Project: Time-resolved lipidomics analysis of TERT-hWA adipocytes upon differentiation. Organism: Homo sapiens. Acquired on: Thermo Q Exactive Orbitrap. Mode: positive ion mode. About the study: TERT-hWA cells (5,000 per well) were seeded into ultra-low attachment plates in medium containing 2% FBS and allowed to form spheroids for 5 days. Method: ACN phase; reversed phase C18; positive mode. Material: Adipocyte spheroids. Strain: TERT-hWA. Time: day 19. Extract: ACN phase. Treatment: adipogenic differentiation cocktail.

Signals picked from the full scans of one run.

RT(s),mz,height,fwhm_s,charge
1879,313.1625,1.7e5,857,-
1879,362.2168,1.3e5,645,-
1879,338.2323,9.2e4,477,-
1879,315.1501,8.2e4,467,-
1879,252.0508,7.5e4,117,-
1879,392.2289,7.2e4,488,-
1879,283.1756,6.8e4,106,-
1879,300.1811,6.5e4,66,-
1879,289.1776,6.0e4,106,-
1879,586.4536,5.7e4,37,-
1879,429.3195,5.4e4,34,-
1879,280.1758,5.2e4,27,-
1882,288.2255,9.1e4,467,-
1882,267.2688,5.3e4,32,-
1885,284.9936,1.5e5,305,-
1885,344.8662,1.4e5,956,-
1885,702.5373,8.3e4,740,-
1885,538.1461,6.6e4,69,-
1885,524.3962,6.1e4,93,-
1887,420.9688,1.1e5,255,-
1887,339.1784,6.4e4,117,-
1887,290.1962,5.8e4,37,-
1887,295.9428,5.7e4,35,-
1887,300.2171,5.5e4,48,-
1887,468.8728,5.3e4,48,-
1887,257.2114,5.1e4,19,-
1890,497.4252,9.1e4,748,-
1890,305.1723,7.3e4,29,-
1890,381.3413,7.0e4,384,-
1890,628.1940,6.4e4,43,-
1890,341.2671,5.8e4,24,-
1893,429.2618,1.3e5,1044,-
1893,752.7919,6.8e4,104,-
1893,613.1841,6.1e4,135,-
1893,291.1568,5.5e4,24,-
1893,507.8604,5.0e4,19,-
1895,329.1576,1.7e5,724,-
1895,394.3016,1.1e5,305,-
1895,256.1759,8.6e4,1302,-
1895,341.1947,8.2e4,610,-
1895,310.2231,8.1e4,371,-
1898,352.2483,1.3e5,637,-
1898,311.1846,9.0e4,756,-
1898,355.1734,6.8e4,347,-
1898,334.2953,5.7e4,27,-
1898,806.8124,5.1e4,27,-
1901,453.3987,1.0e5,746,-
1901,317.3055,9.9e4,761,-
1901,309.2840,6.8e4,101,-
1901,327.3821,6.4e4,252,-
1903,546.8322,1.8e5,278,-
1903,308.9406,1.3e5,411,-
1903,353.1941,6.7e4,212,-
1903,357.2037,4.9e4,19,-
1903,369.2975,4.8e4,19,-
1906,267.1581,1.3e5,910,-
1906,335.1750,1.0e5,801,-
1906,300.2168,6.0e4,27,-
1906,304.2124,5.3e4,21,-
1909,341.1576,1.7e5,661,-
1909,353.1576,8.9e4,812,-
1909,465.3779,7.7e4,1343,-
1909,257.1749,5.9e4,80,-
1909,267.2321,5.7e4,69,-
1911,253.1802,1.7e5,868,-
1911,252.9976,1.6e5,602,-
1911,251.1264,1.4e5,767,-
1911,251.1636,1.1e5,783,-
1911,337.2352,1.1e5,252,-
1911,462.1473,9.7e4,175,-
1911,383.1690,9.7e4,538,-
1911,310.2006,8.2e4,74,-
1911,513.3720,7.4e4,767,-
1911,277.1781,7.0e4,825,-
1911,353.2303,6.4e4,43,-
1911,305.1722,6.3e4,53,-
1911,555.1775,6.2e4,130,-
1911,371.1014,6.0e4,29,-
1911,276.1447,5.9e4,69,-
1911,307.1520,5.6e4,53,-
1911,688.2014,4.7e4,11,-
1914,256.2639,1.4e5,780,-
1914,325.1628,1.3e5,738,-
1914,309.1314,1.2e5,761,-
1914,297.1314,1.2e5,586,-
1914,327.1786,1.1e5,605,-
1914,297.1689,9.6e4,700,-
1914,255.1212,9.5e4,780,-
1914,317.1363,9.2e4,868,-
1914,293.1364,9.1e4,754,-
1914,337.1627,7.7e4,263,-
1914,320.2436,7.5e4,791,-
1917,527.4358,1.6e5,796,-
1917,295.1520,1.2e5,783,-
1917,616.8166,9.5e4,263,-
1917,265.1051,7.1e4,692,-
1917,319.2847,6.9e4,122,-
1917,301.9885,6.8e4,45,-
1917,351.1784,6.6e4,629,-
1919,480.8416,1.4e5,1256,-
1919,281.1365,1.0e5,661,-
1919,367.1734,1.0e5,647,-
1919,253.1051,7.6e4,621,-
1919,774.2741,6.0e4,112,-
1919,456.2303,5.8e4,42,-
1919,332.8974,5.4e4,45,-
1919,524.3958,5.1e4,21,-
1919,391.3113,4.5e4,35,-
1922,584.4743,1.6e5,815,-
1922,439.8726,7.3e4,67,-
1922,368.2923,7.0e4,74,-
1922,258.1705,6.9e4,53,-
1922,832.2421,6.0e4,56,-
1922,380.2286,5.8e4,21,-
1922,311.2948,5.2e4,27,-
1925,285.1313,1.8e5,706,-
1925,567.3221,1.4e5,878,-
1925,469.3300,1.3e5,1238,-
1925,478.1790,9.5e4,785,-
1925,409.9183,6.8e4,228,-
1925,545.8942,5.1e4,21,-
1927,385.2356,1.0e5,780,-
1927,750.7945,9.9e4,196,-
1927,641.8386,9.8e4,271,-
1927,684.8043,8.5e4,217,-
1927,670.8385,8.3e4,249,-
1927,377.3269,8.0e4,884,-
1927,371.8854,5.5e4,21,-
1927,463.1318,5.1e4,13,-
1930,412.8539,1.6e5,1133,-
1930,301.1635,7.9e4,93,-
1930,276.2175,6.6e4,618,-
1930,269.0746,6.2e4,21,-
1933,255.1960,1.1e5,961,-
1933,352.9835,1.0e5,626,-
1933,385.1544,9.0e4,719,-
1933,359.2057,5.4e4,26,-
1933,344.2067,4.6e4,16,-
1935,349.0605,1.5e5,801,-
1935,306.9436,1.3e5,371,-
1935,585.4772,5.9e4,32,-
1935,316.2121,5.8e4,72,-
1935,268.1992,5.6e4,24,-
1935,468.8729,5.6e4,19,-
1935,257.1749,5.5e4,24,-
1938,283.1904,9.0e4,919,-
1938,563.3708,6.8e4,56,-
1938,588.5531,6.3e4,19,-
1938,777.8132,6.2e4,104,-
1938,628.1942,5.7e4,32,-
1938,346.0323,5.0e4,24,-
1938,418.2440,4.9e4,16,-
1941,369.1891,1.1e5,666,-
1941,709.8260,8.5e4,186,-
1941,387.1361,5.3e4,19,-
1941,272.2589,5.2e4,26,-
1943,682.8073,1.2e5,223,-
1943,309.1679,9.7e4,695,-
1943,585.4506,7.6e4,29,-
1943,613.1840,6.6e4,21,-
1943,568.3254,5.7e4,45,-
1943,507.8602,5.3e4,16,-
1943,357.2039,5.0e4,21,-
1946,505.8639,1.4e5,300,-
1946,268.2123,1.2e5,937,-
1946,738.8258,7.7e4,125,-
1946,290.1962,6.2e4,37,-
1949,548.8293,1.2e5,249,-
1949,573.8512,1.2e5,278,-
1949,252.1891,1.0e5,993,-
1949,602.8510,9.7e4,310,-
1949,560.5218,6.9e4,64,-
1951,262.0508,1.5e5,347,-
1951,344.2281,1.3e5,761,-
1951,441.2108,6.7e4,475,-
1954,680.8671,1.8e5,16,-
1954,651.8675,1.6e5,109,-
1954,311.2562,1.2e5,1186,-
1954,277.9106,1.2e5,24,-
1954,816.8429,7.8e4,19,-
1954,624.9316,5.9e4,26,-
1956,935.8063,1.8e5,11,-
1956,964.7849,1.8e5,13,-
1956,626.8454,1.7e5,19,-
1956,257.1368,1.6e5,74,-
1956,719.8548,1.5e5,32,-
1956,457.2777,1.5e5,69,-
1956,355.2819,1.5e5,16,-
1956,413.8856,1.4e5,13,-
1956,629.8633,1.4e5,11,-
1956,748.8548,1.4e5,13,-
1956,762.8214,1.4e5,16,-
1956,399.3087,1.2e5,64,-
1956,443.3350,1.2e5,180,-
1956,830.8098,1.2e5,8,-
1956,313.2357,1.2e5,791,-
1956,345.8981,1.2e5,13,-
1956,787.8414,1.1e5,24,-
1956,315.1787,1.1e5,1071,-
1956,261.1313,1.1e5,19,-
